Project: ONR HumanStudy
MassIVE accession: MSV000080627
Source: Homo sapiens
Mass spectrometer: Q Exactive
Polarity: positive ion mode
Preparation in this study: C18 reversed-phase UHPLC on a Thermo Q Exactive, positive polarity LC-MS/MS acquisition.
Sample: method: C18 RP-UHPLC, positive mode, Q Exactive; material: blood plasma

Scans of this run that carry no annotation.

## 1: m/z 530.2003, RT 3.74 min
strong (>30%): 172.943 190.953 425.130 443.141
medium (5-30%): 154.932 195.959 213.969 345.174 407.118 444.144

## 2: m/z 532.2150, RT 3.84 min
strong (>30%): 89.060 172.943 190.953 195.959 213.969 445.156
medium (5-30%): 154.932 427.147 446.169 486.182

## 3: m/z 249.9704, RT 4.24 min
strong (>30%): 203.938 208.944 226.954
medium (5-30%): 95.086 135.082 185.928 227.956
weak (<5%): 109.102 209.947 233.156

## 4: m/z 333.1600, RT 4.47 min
strong (>30%): 287.116
medium (5-30%): 243.126 261.141 269.105 288.119 291.120 292.127 305.127 310.137
weak (<5%): 81.071

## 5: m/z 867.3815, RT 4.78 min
strong (>30%): 437.193 453.179
medium (5-30%): 438.197 454.183 455.168
weak (<5%): 86.097 120.082 184.073 453.078

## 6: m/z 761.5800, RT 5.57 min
strong (>30%): 184.073
medium (5-30%): 86.096 125.000 185.077 186.078
weak (<5%): 60.081 87.100

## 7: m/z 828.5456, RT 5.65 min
strong (>30%): 184.073
medium (5-30%): 86.096 146.982 645.483
weak (<5%): 60.081 81.070 125.000 185.077 646.488

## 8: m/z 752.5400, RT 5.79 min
strong (>30%): 184.073
medium (5-30%): 86.096 125.000 146.982
weak (<5%): 60.082 185.077

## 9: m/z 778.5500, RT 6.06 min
strong (>30%): 184.073
medium (5-30%): 86.096 146.982
weak (<5%): 81.070 125.000 597.483

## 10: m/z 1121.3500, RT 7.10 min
strong (>30%): 184.073
medium (5-30%): 86.096 146.982 185.077
weak (<5%): 60.081 125.001 184.050

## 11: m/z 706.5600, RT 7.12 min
strong (>30%): 184.073
medium (5-30%): 86.096 125.000 185.077 186.078
weak (<5%): 60.081 87.100

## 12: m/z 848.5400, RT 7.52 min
strong (>30%): 86.096 146.982 184.073
medium (5-30%): 597.491
weak (<5%): 67.055 81.070 95.086 598.494 704.816 780.564

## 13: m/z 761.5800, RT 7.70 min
strong (>30%): 184.073
medium (5-30%): 86.096 185.077 186.078
weak (<5%): 60.081 125.000

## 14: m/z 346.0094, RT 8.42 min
strong (>30%): 112.100 302.024
medium (5-30%): 50.032 70.066 120.974 121.940 162.010 172.031 174.010 217.029
